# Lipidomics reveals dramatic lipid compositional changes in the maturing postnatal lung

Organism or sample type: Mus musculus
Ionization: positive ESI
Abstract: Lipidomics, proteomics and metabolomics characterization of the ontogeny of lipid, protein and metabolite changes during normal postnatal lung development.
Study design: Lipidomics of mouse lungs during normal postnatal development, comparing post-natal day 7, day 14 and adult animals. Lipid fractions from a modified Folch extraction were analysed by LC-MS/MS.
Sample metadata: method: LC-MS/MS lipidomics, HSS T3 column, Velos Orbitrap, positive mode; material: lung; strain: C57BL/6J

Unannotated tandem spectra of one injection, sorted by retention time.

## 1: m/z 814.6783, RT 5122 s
   mass/charge         I(rel)
       184.026            100
       184.987             11
       673.607             11
       729.572              4
       755.594              3
       756.652              3
       771.581              5
       796.779             23

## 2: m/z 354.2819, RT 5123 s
   mass/charge         I(rel)
       103.077            100
       175.079             62
       336.367              7
       337.234             28

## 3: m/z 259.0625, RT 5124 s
   mass/charge         I(rel)
       199.170             19
       200.142             16
       202.136             16
       203.064             11
       213.182             21
       217.106             30
       225.161             14
       231.197             11
       241.265            100
       242.135             21

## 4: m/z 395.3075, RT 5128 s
   mass/charge         I(rel)
       123.122              9
       293.329              9
       335.202             32
       336.343             10
       337.132             26
       349.236             10
       353.093              9
       359.326             18
       377.218            100
       378.271             45

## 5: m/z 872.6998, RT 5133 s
   mass/charge         I(rel)
       183.982            100
       551.606             15
       573.582              6
       575.498             25
       577.487              6
       599.519             27
       601.551              5
       837.751              6
       854.689              6
       855.700             52

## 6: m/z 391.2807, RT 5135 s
   mass/charge         I(rel)
        71.104             13
       113.077             33
       148.971             96
       167.070             16
       260.987             18
       279.143            100
       373.344             13
       374.354              3

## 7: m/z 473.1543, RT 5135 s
   mass/charge         I(rel)
       103.075             12
       116.967             20
       134.977              3
       167.154              3
       195.034            100
       209.077              4
       237.081             39
       267.119              5
       361.153             15
       417.217             22

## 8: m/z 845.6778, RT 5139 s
   mass/charge         I(rel)
       183.993            100
       184.955             11
       660.686              4
       704.617              3
       786.758              4
       827.784             15
       828.790              9

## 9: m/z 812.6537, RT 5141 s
   mass/charge         I(rel)
       184.041            100
       185.017             10
       627.644              8
       629.576              7
       671.637             13
       728.585             10
       752.709              9
       753.553             40
       754.550             20
       794.730             25

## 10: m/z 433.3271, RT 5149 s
   mass/charge         I(rel)
        98.984            100
       149.022             31
       208.951             24
       210.948             32
       320.917              4
       322.914              5

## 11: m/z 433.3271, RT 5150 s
   mass/charge         I(rel)
       127.064             59
       141.112             63
       275.090            100
       289.082             97
       293.168             23
       307.194             29
       320.895             70
       322.886             49
       415.270             26
       416.297             25

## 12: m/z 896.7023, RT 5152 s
   mass/charge         I(rel)
       183.948             41
       551.504            100
       575.501             28
       577.570             13
       597.649             12
       599.596             26
       623.559             32
       811.717             16
       837.617             45
       879.733            100

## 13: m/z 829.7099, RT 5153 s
   mass/charge         I(rel)
       184.033            100
       573.414              4
       688.786              7
       769.596              5
       770.541             17
       771.590              5
       811.806             27

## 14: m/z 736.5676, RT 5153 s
   mass/charge         I(rel)
       184.072            100
       185.075             25
       186.076             11

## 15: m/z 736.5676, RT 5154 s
   mass/charge         I(rel)
       183.990            100
       184.996             32
       186.004              8
       439.433              4
       519.568              7
       663.545              7
       676.886              4
       678.698              4
       701.602              4
       718.745             17

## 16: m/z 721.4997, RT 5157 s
   mass/charge         I(rel)
       183.974            100
       185.025             15
       493.547             11
       537.520              8
       597.546             21
       623.562              8
       661.606             11
       663.366              9
       703.351             21
       703.998             13

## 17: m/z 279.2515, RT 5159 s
   mass/charge         I(rel)
       124.111             86
       138.127             36
       139.122             30
       150.127             37
       164.142            100
       207.184             58
       222.195             60
       236.210             74
       262.226             24
       279.254             89

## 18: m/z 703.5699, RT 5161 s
   mass/charge         I(rel)
       183.985            100
       339.251              4
       340.345              3
       364.211             11
       365.278             11
       685.509             26
       686.409              5
       703.570             11

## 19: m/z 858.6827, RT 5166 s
   mass/charge         I(rel)
       183.960            100
       196.074              7
       675.550              8
       717.719              7
       798.584              7
       799.563             37
       800.508             12
       840.224              6
       840.998             12
       841.776              9

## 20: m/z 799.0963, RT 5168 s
   mass/charge         I(rel)
       183.947             68
       657.627             99
       658.518             20
       739.622             79
       740.569             49
       741.640             39
       755.523             83
       756.619             42
       780.671             44
       781.712            100

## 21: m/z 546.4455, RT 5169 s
   mass/charge         I(rel)
       373.367              7
       447.431             70
       486.323             23
       487.561             16
       488.377             26
       489.279             13
       510.213             11
       511.336             12
       528.503             70
       529.434            100

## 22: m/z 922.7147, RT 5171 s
   mass/charge         I(rel)
       575.512             19
       577.494            100
       601.470             21
       623.554             27
       625.300             18
       649.502             47
       686.426              9
       837.639             70
       904.745              9
       905.784             98

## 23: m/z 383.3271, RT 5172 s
   mass/charge         I(rel)
       163.210             13
       243.127              9
       247.218             34
       251.166             10
       271.211             10
       323.273             17
       325.120             13
       327.162             34
       365.260            100
       366.296             20

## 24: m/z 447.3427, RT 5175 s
   mass/charge         I(rel)
        85.088             20
        99.085             14
       141.047             73
       149.018              6
       287.980              4
       289.022            100
       307.096             32

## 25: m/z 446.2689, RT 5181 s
   mass/charge         I(rel)
       100.108             10
       342.185              9
       372.411              9
       386.328             13
       387.345              8
       388.428             12
       428.441             32
       429.298             63
       430.132            100
       431.295              9

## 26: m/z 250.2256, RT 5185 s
   mass/charge         I(rel)
       138.062            100
       140.095             26
       153.168             29
       178.135             62
       179.151             29
       190.099             46
       191.064              5
       193.137             65
       232.167             14
       233.122             15

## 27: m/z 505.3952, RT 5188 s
   mass/charge         I(rel)
       282.183             10
       407.442              8
       443.340             16
       445.414             20
       446.338              7
       447.286             37
       448.472              9
       487.353            100
       488.301             39
       489.151             10

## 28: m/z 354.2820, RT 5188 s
   mass/charge         I(rel)
       103.028            100
       175.035             61
       336.109              6
       337.174             31

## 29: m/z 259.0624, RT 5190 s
   mass/charge         I(rel)
       175.079             25
       200.213             12
       201.121             15
       202.103             14
       213.181             12
       217.225             54
       218.170             21
       231.122             38
       241.212            100
       242.174             46

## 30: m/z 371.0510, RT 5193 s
   mass/charge         I(rel)
       146.993             12
       194.997             30
       241.182             11
       259.188             41
       294.961             23
       310.937             19
       328.962            100
       353.082             64
       354.198             12
       355.096             65

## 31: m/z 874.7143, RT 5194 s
   mass/charge         I(rel)
       184.046             22
       551.545             11
       575.461             63
       577.542             60
       601.524            100
       603.488              8
       728.538              5
       839.776              7
       856.743              5
       857.764             72

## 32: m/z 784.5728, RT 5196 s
   mass/charge         I(rel)
       184.030             77
       185.149              5
       483.449              4
       601.653             14
       643.594              9
       724.548             11
       725.551            100
       726.512             19
       766.772             15
       767.645              5

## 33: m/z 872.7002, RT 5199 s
   mass/charge         I(rel)
       183.996            100
       551.537             15
       573.516              5
       575.513             23
       577.570              8
       599.572             24
       837.811              5
       854.873              6
       855.750             47

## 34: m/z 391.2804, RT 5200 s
   mass/charge         I(rel)
       113.034             33
       148.939            100
       166.862             18
       261.158             19
       279.077             93
       331.233              4
       373.232             12
       374.191              5

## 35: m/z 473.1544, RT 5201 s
   mass/charge         I(rel)
       103.075             10
       116.967             17
       195.034            100
       237.081             36
       361.153             13
       417.215             22

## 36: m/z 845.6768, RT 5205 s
   mass/charge         I(rel)
       184.008            100
       547.608             12
       549.549             17
       551.536              8
       573.564             19
       575.534             10
       601.529             15
       787.734              8
       828.592             13
       829.785             18

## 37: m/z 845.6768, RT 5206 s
   mass/charge         I(rel)
       183.981            100
       185.097             14
       786.629              6
       827.801             20
       828.724             10

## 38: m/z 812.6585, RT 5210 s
   mass/charge         I(rel)
       184.018            100
       184.940             11
       627.549             10
       629.535              7
       671.589             13
       728.583             11
       753.607             41
       754.601             14
       794.740             18
       795.650              8

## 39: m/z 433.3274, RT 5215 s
   mass/charge         I(rel)
        98.984            100
       149.022             29
       208.952             22
       210.948             31
       212.944              3
       320.915              5

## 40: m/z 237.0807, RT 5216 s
   mass/charge         I(rel)
       116.967             60
       117.970             25
       134.977              5
       178.122              6
       195.035             53
       196.038            100

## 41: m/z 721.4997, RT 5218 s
   mass/charge         I(rel)
       184.068            100
       185.046             24
       537.461             15
       580.503             16
       597.584             38
       647.439             25
       661.475             48
       663.707             15
       703.638             54
       704.508             14

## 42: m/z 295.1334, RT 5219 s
   mass/charge         I(rel)
       221.110              9
       223.185             16
       235.154             19
       236.216              9
       237.056             77
       238.134             20
       252.231             12
       253.093             10
       277.154            100
       278.240             16

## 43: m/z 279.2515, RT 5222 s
   mass/charge         I(rel)
       124.111             85
       138.127             37
       139.122             29
       150.127             39
       153.137             24
       164.142            100
       207.184             56
       222.195             53
       236.210             75
       279.254             85

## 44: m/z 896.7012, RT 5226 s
   mass/charge         I(rel)
       183.996             41
       551.540            100
       575.542             25
       599.591             23
       623.592             42
       811.697             18
       836.885             13
       837.734             58
       838.816             19
       879.733             86

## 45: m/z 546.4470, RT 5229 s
   mass/charge         I(rel)
       156.092             10
       447.414             76
       472.354              8
       473.285              9
       486.329             14
       487.328             13
       488.355             22
       510.341             10
       528.342             62
       529.391            100

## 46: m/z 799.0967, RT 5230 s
   mass/charge         I(rel)
       184.056             79
       524.605             18
       657.597             47
       658.594             24
       739.504            100
       740.642             65
       755.517             62
       756.515             43
       780.665             46
       781.713             56

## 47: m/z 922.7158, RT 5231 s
   mass/charge         I(rel)
       311.231              8
       575.511             18
       577.565            100
       601.616             12
       623.542             21
       625.553             18
       649.635             32
       837.693             59
       887.909              8
       905.841             80

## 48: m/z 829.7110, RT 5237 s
   mass/charge         I(rel)
       183.995            100
       573.475              6
       688.660             10
       769.829             11
       770.551             19
       771.597              7
       811.638             29
       812.644              5

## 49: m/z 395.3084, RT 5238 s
   mass/charge         I(rel)
       137.130             10
       151.190              9
       251.260              8
       281.273             11
       307.189             14
       335.274             37
       336.322              9
       359.383             14
       377.270            100
       378.331             28

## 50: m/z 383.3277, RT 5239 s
   mass/charge         I(rel)
       163.071             13
       247.211             39
       271.172             10
       309.188              8
       323.293             23
       325.243             13
       326.992             40
       328.035             17
       365.302            100
       366.267             15

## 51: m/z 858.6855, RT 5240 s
   mass/charge         I(rel)
       183.974            100
       601.656              7
       675.649              6
       717.699             10
       734.731              9
       798.758             10
       799.572             34
       800.710             13
       840.774             22
       841.766              7

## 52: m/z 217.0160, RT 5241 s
   mass/charge         I(rel)
       155.061             19
       157.127             16
       158.027            100
       173.127             33
       174.152             12
       175.126             14
       176.148             11
       189.208             20
       199.182             36
       200.173             12

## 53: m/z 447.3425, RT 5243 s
   mass/charge         I(rel)
        85.117             20
        99.080             16
       141.083             67
       148.999              9
       289.080            100
       307.161             31
       431.158              3

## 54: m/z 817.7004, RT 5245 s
   mass/charge         I(rel)
       183.953            100
       184.953             13
       186.076              7
       676.642              4
       677.599              5
       757.628              4
       775.432              6
       799.643             27
       800.761              4
       817.699              9

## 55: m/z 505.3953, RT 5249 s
   mass/charge         I(rel)
       364.413             12
       429.351             21
       431.164             17
       445.303             25
       447.145             16
       448.251             14
       469.353             16
       487.375            100
       488.355             47
       496.795             12

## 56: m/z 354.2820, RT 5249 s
   mass/charge         I(rel)
       103.023            100
       175.044             62
       336.303              6
       337.190             29

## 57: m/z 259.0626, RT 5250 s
   mass/charge         I(rel)
       157.074             24
       175.135             30
       185.097             21
       199.110             64
       202.082             36
       203.212             22
       215.191             21
       216.937             45
       241.112            100
       242.044             59

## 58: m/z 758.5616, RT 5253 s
   mass/charge         I(rel)
       183.988            100
       281.017              7
       429.135              4
       503.099             11
       575.501              5
       577.158              3
       698.461              4
       699.453             32
       740.546              9
       741.478              4

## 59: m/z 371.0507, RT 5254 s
   mass/charge         I(rel)
       147.108             11
       194.940             22
       241.056             17
       259.115             39
       294.974             14
       311.168             21
       313.173             11
       328.978            100
       353.155             44
       355.092             40

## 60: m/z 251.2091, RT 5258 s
   mass/charge         I(rel)
       123.088             18
       124.168             20
       139.104             25
       154.066            100
       179.132             33
       191.123             56
       193.106             24
       194.100             40
       233.134             61
       234.235             29
